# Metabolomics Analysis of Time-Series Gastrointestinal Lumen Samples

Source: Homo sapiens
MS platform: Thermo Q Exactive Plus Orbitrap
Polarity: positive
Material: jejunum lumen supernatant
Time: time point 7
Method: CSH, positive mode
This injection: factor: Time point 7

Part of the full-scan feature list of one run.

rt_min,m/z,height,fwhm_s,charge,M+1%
6.25,304.2623,1.0e5,10,-,-
6.25,604.5322,9.7e4,6,-,-
6.26,568.5686,5.9e5,6,1,37
6.26,810.6014,1.4e5,6,-,-
6.26,654.6060,1.3e5,5,-,-
6.26,811.6724,1.1e5,3,-,-
6.26,199.1835,9.7e4,9,-,-
6.27,278.8945,1.6e5,15,-,-
6.27,167.1550,1.5e5,19,-,-
6.27,346.8823,1.3e5,13,-,-
6.27,158.0199,1.1e5,7,-,-
6.27,183.1946,9.6e4,9,-,-
6.28,213.2285,1.6e5,9,-,-
6.28,180.1026,1.4e5,17,-,-
6.29,436.3290,1.7e5,11,-,-
6.29,214.1165,1.5e5,3,-,-
6.29,818.6652,1.0e5,5,-,-
6.29,128.9540,9.6e4,6,-,-
6.29,456.8579,9.5e4,2,-,-
6.29,291.2442,9.4e4,5,-,-
6.29,398.8991,1.4e5,15,-,-
6.30,196.1794,1.7e5,18,-,-
6.30,234.1161,1.0e5,3,-,-
6.31,220.9351,2.6e5,159,-,-
6.32,214.0748,5.4e5,44,-,-
6.32,252.0467,1.5e5,12,-,-
6.32,196.1203,1.1e5,13,-,-
6.32,213.2327,1.0e5,4,-,-
6.32,214.9533,9.9e4,4,-,-
6.32,294.2441,1.4e5,8,-,-
6.33,214.0647,1.8e5,5,-,-
6.33,422.3281,1.2e5,6,-,-
6.33,187.1269,1.0e5,4,-,-
6.33,157.9914,9.6e4,12,-,-
6.34,341.3178,1.5e5,44,-,-
6.35,214.0677,2.1e5,1,-,-
6.35,822.4796,1.7e5,5,-,-
6.35,968.4841,1.7e5,2,-,-
6.35,766.5270,1.5e5,5,-,-
6.35,178.1234,1.5e5,20,-,-
6.35,359.3283,1.3e5,2,-,-
6.35,1036.4714,1.0e5,5,-,-
6.36,832.5088,4.3e5,5,1,37
6.36,900.4961,2.6e5,5,-,-
6.36,579.5371,1.5e5,3,-,-
6.36,814.6356,1.3e5,4,1,67
6.36,214.1197,1.1e5,3,-,-
6.36,564.5010,9.8e4,3,-,-
6.36,343.3332,2.1e5,28,1,18
6.36,350.2555,1.8e5,11,-,-
6.36,196.1810,1.8e5,19,-,-
6.36,215.1058,1.2e5,6,-,-
6.36,352.2473,1.1e5,6,-,-
6.36,159.0272,1.1e5,11,-,-
6.37,198.1968,1.4e5,5,-,-
6.37,158.0352,1.3e5,15,-,-
6.37,297.2631,1.0e5,6,-,-
6.38,743.5422,5.2e5,5,1,36
6.38,765.5243,4.3e5,5,-,-
6.38,449.3391,3.8e5,6,1,34
6.38,385.3805,1.2e5,5,-,-
6.39,122.0969,1.3e5,17,-,-
6.39,236.1686,1.8e5,26,-,-
6.40,588.5352,4.0e5,5,1,36
6.40,566.5531,2.7e5,4,1,38
6.40,450.3596,1.7e5,11,-,-
6.42,214.0360,5.0e5,3,-,-
6.42,158.0353,1.2e5,8,-,-
6.42,548.5427,1.1e5,3,-,-
6.42,214.0544,1.2e5,5,-,-
6.43,214.0307,5.8e5,3,-,-
6.44,197.1683,1.1e5,23,-,-
6.44,141.1392,9.9e4,4,-,-
6.45,214.1096,3.2e5,18,-,-
6.45,196.1621,1.6e5,5,-,-
6.45,414.8700,1.1e5,21,-,-
6.46,214.0598,9.8e4,13,-,-
6.47,561.5099,9.8e4,5,-,-
6.48,135.1021,6.2e5,6,-,-
6.48,456.8581,1.0e5,3,-,-
6.49,284.9114,1.1e5,4,-,-
6.49,159.0272,1.0e5,4,-,-
6.50,288.9232,5.4e5,275,-,-
6.50,366.3744,1.0e5,4,-,-
6.51,469.3307,1.2e5,7,-,-
6.51,142.0044,3.9e5,15,-,-
6.52,466.8869,1.8e5,31,-,-
6.52,676.8662,1.0e5,3,-,-
6.53,200.1928,1.5e5,21,-,-
6.55,214.0364,4.9e5,8,-,-
6.55,142.1596,1.2e5,5,-,-
6.55,158.0199,1.1e5,4,-,-
6.55,304.2622,1.0e5,4,-,-
6.55,478.8457,9.9e4,4,-,-
6.55,214.0679,1.9e5,9,-,-
6.55,237.0772,1.2e5,12,-,-
6.55,159.0272,1.1e5,5,-,-
6.56,213.2293,2.1e5,2,-,-
6.56,209.2020,1.1e5,5,-,-
6.57,214.9571,1.9e5,2,-,-
6.57,164.1369,1.0e5,2,-,-
6.60,217.0988,9.5e4,4,-,-
6.61,696.6523,1.4e5,4,1,26
6.61,214.1167,1.3e5,15,-,-
6.61,383.3646,1.3e5,5,-,-
6.61,366.3745,1.3e5,4,-,-
6.61,422.3282,1.1e5,4,-,-
6.62,852.6572,4.1e5,7,1,55
6.62,830.6752,2.3e5,6,1,58
6.62,804.5496,1.7e5,4,-,-
6.62,196.2202,1.1e5,6,-,-
6.63,211.1945,1.5e5,16,-,-
6.64,587.5511,4.0e5,5,1,43
6.64,215.1058,1.1e5,13,-,-
6.64,652.6741,4.2e5,5,1,38
6.64,610.6272,3.1e5,5,1,51
6.64,840.6563,1.9e5,3,1,47
6.64,334.2366,1.1e5,6,-,-
6.64,818.6747,9.7e4,3,-,-
6.66,214.1130,1.4e5,12,-,-
6.67,666.6901,3.1e5,5,1,49
6.67,548.5060,1.5e5,4,-,-
6.67,576.5371,9.8e4,4,-,-
6.67,278.8945,1.7e5,33,-,-
6.67,195.1866,1.3e5,7,-,-
6.67,214.0610,1.1e5,7,-,-
6.68,217.1056,2.0e5,28,-,-
6.68,336.2522,1.9e5,34,-,-
6.68,569.4352,1.1e5,4,-,-
6.69,553.4614,1.4e5,5,-,-
6.69,422.8838,1.2e5,5,-,-
6.69,410.8577,1.2e5,3,-,-
6.69,227.2074,1.0e5,3,-,-
6.69,230.1413,9.8e4,7,-,-
6.70,356.9108,3.0e5,191,-,-
6.70,415.2741,2.7e5,45,-,-
6.71,214.1062,5.0e5,31,-,-
6.71,398.8991,1.4e5,25,-,-
6.71,158.0200,1.2e5,4,-,-
6.71,227.9562,1.0e5,8,-,-
6.72,196.1600,1.7e5,13,-,-
6.73,135.1021,5.7e5,20,-,-
6.73,214.0360,5.5e5,6,-,-
6.73,803.5468,3.7e5,27,1,62
6.73,320.2573,3.6e5,45,1,26
6.73,173.0792,1.6e5,14,-,-
6.73,556.8626,1.3e5,2,-,-
6.73,524.8458,1.2e5,6,-,-
6.73,304.2623,1.1e5,5,-,-
6.73,138.0920,9.7e4,3,-,-
6.73,196.2220,9.6e4,5,-,-
6.74,252.0468,1.8e5,9,-,-
6.74,214.0643,1.4e5,5,-,-
6.74,679.4336,1.3e5,5,1,50
6.74,297.2632,1.1e5,9,-,-
6.74,676.8667,1.2e5,3,-,-
6.75,153.1392,2.0e5,32,-,-
6.75,196.1805,1.6e5,11,-,-
6.75,717.3893,1.3e5,4,-,-
6.76,139.1235,6.2e5,5,-,-
6.77,239.2256,2.1e5,29,-,-
6.77,214.9575,2.0e5,10,-,-
6.77,724.4911,1.6e5,4,-,-
6.77,218.1525,1.2e5,2,-,-
6.77,602.8624,1.1e5,6,-,-
6.77,158.0365,1.1e5,4,-,-
6.78,197.1682,1.1e5,36,-,-
6.79,676.5873,1.6e5,5,1,54
6.79,210.0592,1.3e5,14,-,-
6.79,654.6054,1.1e5,5,-,-
6.80,214.0610,1.1e5,3,-,-
6.82,140.9976,1.2e5,21,-,-
6.83,813.6883,3.0e5,5,1,55
6.83,258.1508,2.0e5,20,-,-
6.83,142.0044,4.0e5,42,-,-
6.83,213.2289,1.9e5,2,-,-
6.83,158.0352,1.3e5,23,-,-
6.83,215.1058,1.2e5,11,-,-
6.83,196.1195,1.1e5,11,-,-
6.85,214.1450,5.5e5,3,-,-
6.85,196.1598,1.5e5,4,-,-
6.85,220.0518,1.4e5,3,-,-
6.86,787.6723,3.8e5,5,1,51
6.86,943.7399,3.1e5,7,1,64
6.87,196.1811,1.7e5,12,-,-
6.88,532.4825,3.2e5,4,-,-
6.88,634.6066,2.3e5,5,-,-
6.88,534.8743,1.7e5,6,-,-
6.88,198.1968,1.4e5,3,-,-
6.89,571.4387,3.6e5,6,1,35
6.89,605.5721,3.1e5,6,1,18
6.89,149.0603,2.7e5,5,-,-
6.89,589.5330,1.9e5,6,-,-
6.89,158.1910,1.7e5,3,-,-
6.89,304.1797,1.4e5,8,-,-
6.89,214.0647,1.4e5,5,-,-
6.89,563.5249,1.3e5,3,-,-
6.89,205.1234,1.2e5,4,-,-
6.90,137.1238,4.4e5,5,-,-
6.90,137.1272,2.5e5,4,-,-
6.90,1084.9366,1.8e5,2,-,-
6.90,1083.9333,1.6e5,4,-,-
6.90,214.1095,3.4e5,18,-,-
6.90,151.0971,2.0e5,81,-,-
6.90,159.0271,1.4e5,7,-,-
6.90,800.6645,1.2e5,5,-,-
6.90,199.1814,1.0e5,14,-,-
6.91,575.5170,6.4e5,5,-,-
6.91,214.0679,2.4e5,7,-,-
6.91,137.3747,1.7e5,5,-,-
6.91,144.1317,1.2e5,5,-,-
6.91,232.1151,1.2e5,37,-,-
6.92,562.5217,2.7e5,6,-,-
6.92,219.1759,1.0e5,3,-,-
6.92,137.3779,9.6e4,4,-,-
6.93,822.6464,2.0e5,5,1,57
6.93,590.5537,1.7e5,5,-,-
6.93,163.1126,1.3e5,5,-,-
6.95,846.6968,1.3e5,6,-,-
6.95,934.6591,1.2e5,4,-,-
6.95,172.1339,1.0e5,2,-,-
6.96,196.1800,1.6e5,7,-,-
6.97,591.4980,2.3e5,5,1,53
6.97,138.1283,1.6e5,12,-,-
6.97,383.3649,1.2e5,4,-,-
6.97,682.6369,1.2e5,6,-,-
6.97,297.2631,1.7e5,7,-,-
6.97,142.1596,1.1e5,4,-,-
6.99,196.1620,1.6e5,6,-,-
7.00,638.5197,4.4e5,5,1,43
7.00,645.6220,2.1e5,4,1,45
7.00,195.1866,1.2e5,3,-,-
7.00,701.6834,1.0e5,3,-,-
7.01,214.1129,1.4e5,7,-,-
7.02,624.5519,2.6e5,4,-,-
7.02,1012.8246,1.6e5,4,1,80
7.02,621.5389,1.3e5,4,-,-
7.02,619.5960,1.0e5,3,-,-
7.03,157.0841,1.2e5,3,-,-
7.04,198.1964,1.3e5,4,-,-
7.04,524.8456,1.2e5,2,-,-
7.04,183.1945,1.0e5,3,-,-
7.04,170.0277,9.9e4,3,-,-
7.05,214.0306,5.0e5,3,-,-
7.06,196.2202,1.2e5,15,-,-
7.06,291.2442,9.6e4,3,-,-
7.07,596.5997,2.3e5,5,-,-
7.07,676.8666,1.2e5,4,-,-
7.08,214.1435,2.7e5,2,-,-
7.08,643.5298,1.7e5,4,1,31
7.08,394.2947,9.9e4,3,-,-
7.09,214.1163,1.6e5,12,-,-
7.11,214.0307,5.5e5,2,-,-
7.11,565.5889,5.1e5,5,1,43
7.11,213.2286,1.7e5,10,-,-
7.11,593.6201,1.4e5,3,-,-
7.11,592.5263,9.6e4,4,1,43
7.12,616.5666,3.8e5,5,1,44
7.12,570.5440,2.5e5,5,1,38
7.12,594.5844,2.4e5,4,1,20
7.12,283.2649,2.0e5,5,-,-
7.12,302.1419,1.0e5,4,-,-
7.13,690.6038,1.5e5,2,-,-
7.13,850.6766,1.3e5,5,1,37
7.13,210.0593,1.3e5,9,-,-
7.13,422.3280,1.3e5,4,-,-
7.13,178.1346,1.2e5,4,-,-
7.13,668.6222,9.7e4,3,-,-
7.15,198.1775,3.0e5,33,-,-
7.15,196.1621,1.6e5,9,-,-
7.15,281.2683,1.3e5,3,-,-
7.16,196.1809,1.6e5,9,-,-
7.17,801.6874,1.7e5,4,-,-
7.17,292.2270,1.0e5,2,-,-
7.18,196.1189,9.7e4,6,-,-
7.19,848.6622,2.5e5,6,-,-
7.19,214.1130,1.7e5,4,-,-
7.19,668.5977,1.4e5,5,1,33
7.19,927.7296,2.4e5,6,1,63
7.19,642.5821,1.6e5,4,-,-
7.19,646.6159,1.1e5,3,-,-
7.19,620.5997,9.9e4,3,-,-
7.20,214.1434,3.1e5,5,-,-
7.20,198.1775,2.5e5,4,-,-
7.21,214.0679,1.9e5,11,-,-
7.21,422.8836,1.4e5,6,-,-
7.22,849.6657,1.6e5,5,-,-
7.22,217.0988,1.1e5,9,-,-
7.23,214.1503,5.3e5,4,-,-
7.23,383.3648,1.4e5,10,-,-
7.24,178.1235,1.3e5,10,-,-
7.24,412.8548,1.3e5,3,-,-
7.26,836.6619,2.5e5,5,1,55
7.26,196.1598,1.8e5,19,-,-
7.26,140.0688,1.0e5,2,-,-
7.26,880.6880,3.5e5,5,1,48
7.26,698.2574,2.0e5,4,-,-
7.26,858.7062,1.7e5,5,1,54
7.27,214.1062,4.7e5,43,-,-
7.28,158.0201,1.3e5,6,-,-
7.29,140.9979,9.7e4,5,-,-
7.30,846.7060,1.7e5,4,1,46
7.30,422.3278,1.3e5,3,-,-
7.30,699.2584,1.1e5,4,-,-
7.31,142.0044,4.0e5,41,-,-
7.31,868.6882,2.9e5,5,1,58
7.31,198.1347,9.6e4,8,-,-
7.32,214.0612,1.7e5,4,-,-
7.33,680.7050,2.1e5,4,1,55
7.33,695.6037,1.1e5,3,-,-
7.33,214.0560,1.1e5,10,-,-
7.34,593.6004,4.7e5,5,1,41
7.34,615.5822,2.3e5,5,-,-
7.34,666.5698,2.2e5,4,1,52
7.34,694.7212,1.9e5,4,1,58
7.34,181.1705,1.0e5,4,-,-
7.35,180.1026,1.4e5,2,-,-
7.35,196.2206,1.0e5,18,-,-
7.35,671.5249,2.8e5,5,1,46
7.35,694.6011,1.8e5,4,-,-
7.35,196.1806,1.6e5,3,-,-
7.35,198.1965,1.3e5,5,-,-
7.36,529.4640,2.8e5,5,1,38
7.36,638.6589,2.2e5,4,-,-
7.37,140.9973,1.1e5,5,-,-
7.37,616.5858,1.1e5,4,-,-
7.39,214.0644,1.7e5,16,-,-
7.39,214.1131,1.7e5,5,-,-
7.40,196.1799,1.4e5,7,-,-
7.41,214.1095,2.8e5,15,-,-
7.41,200.1928,2.0e5,20,-,-
7.41,214.1208,1.1e5,4,-,-
7.41,214.9577,1.7e5,10,-,-
7.42,667.5299,2.5e5,4,-,-
7.42,369.3525,1.3e5,4,-,-
7.42,871.5778,1.0e5,3,-,-
7.43,214.1432,2.9e5,3,-,-
7.43,167.1550,1.5e5,22,-,-
7.43,410.8577,1.3e5,15,-,-
7.44,215.1058,1.2e5,20,-,-
7.44,140.9978,1.1e5,8,-,-
7.44,630.5823,1.4e5,5,-,-
7.44,683.6407,1.2e5,5,-,-
7.45,852.6921,1.3e5,5,1,82
7.47,682.6370,2.1e5,6,-,-
7.47,196.1809,1.7e5,8,-,-
7.47,214.1131,1.7e5,7,-,-
7.47,198.1968,1.4e5,17,-,-
7.47,158.0352,1.2e5,28,-,-
7.47,183.1945,1.0e5,5,-,-
7.48,704.6191,3.8e5,6,1,50
7.48,692.6184,1.0e5,4,-,-
7.49,214.0308,6.2e5,4,-,-
7.49,124.0874,1.0e5,3,-,-
7.51,414.8698,1.4e5,4,-,-
7.51,346.8822,1.3e5,3,-,-
7.51,158.0198,1.1e5,5,-,-
7.51,140.9977,1.2e5,4,-,-
7.52,815.7033,3.4e5,5,1,43
7.52,196.1599,1.6e5,8,-,-
7.54,159.0272,1.8e5,10,-,-
7.54,198.1345,9.9e4,5,-,-
7.56,198.1775,3.1e5,20,-,-
7.56,227.2074,1.2e5,10,-,-
7.57,214.0372,2.8e5,4,-,-
7.57,199.1836,9.7e4,6,-,-
7.57,397.3806,1.2e5,6,-,-
7.58,854.6900,2.8e5,4,1,36
7.58,828.6957,2.5e5,5,1,53
7.58,872.7218,1.5e5,4,1,31
7.58,895.7069,1.2e5,5,-,-
7.58,556.8625,1.1e5,4,-,-
7.59,383.3648,1.3e5,4,-,-
7.59,228.2336,9.6e4,4,-,-
7.60,875.6192,1.2e5,2,-,-
7.60,498.9029,1.6e5,7,-,-
7.60,196.1621,1.5e5,3,-,-
7.61,832.2444,5.3e5,4,1,72
7.61,894.7033,1.7e5,6,-,-
7.61,861.6525,1.5e5,5,-,-
7.62,209.2021,1.4e5,15,-,-
7.62,635.5033,1.2e5,3,-,-
7.62,576.5377,9.8e4,5,1,37
7.63,140.9979,1.1e5,5,-,-
7.63,588.8212,1.0e5,7,-,-
7.63,619.5301,5.0e5,5,1,48
7.63,241.2230,1.2e5,4,-,-
7.66,214.9573,1.8e5,7,-,-
7.66,626.3508,1.4e5,3,-,-
7.66,152.9477,9.6e4,5,-,-
7.66,478.8456,1.2e5,12,-,-
7.66,122.0969,1.2e5,2,-,-
7.67,187.0624,3.7e5,341,-,-
7.70,200.9530,9.9e4,5,-,-
7.70,352.2472,9.5e4,3,-,-
7.70,302.1416,1.3e5,2,-,-
7.71,196.1598,1.9e5,7,-,-
7.71,469.3307,1.5e5,4,-,-
7.72,214.1096,3.0e5,23,-,-
7.73,648.6318,2.2e5,5,1,48
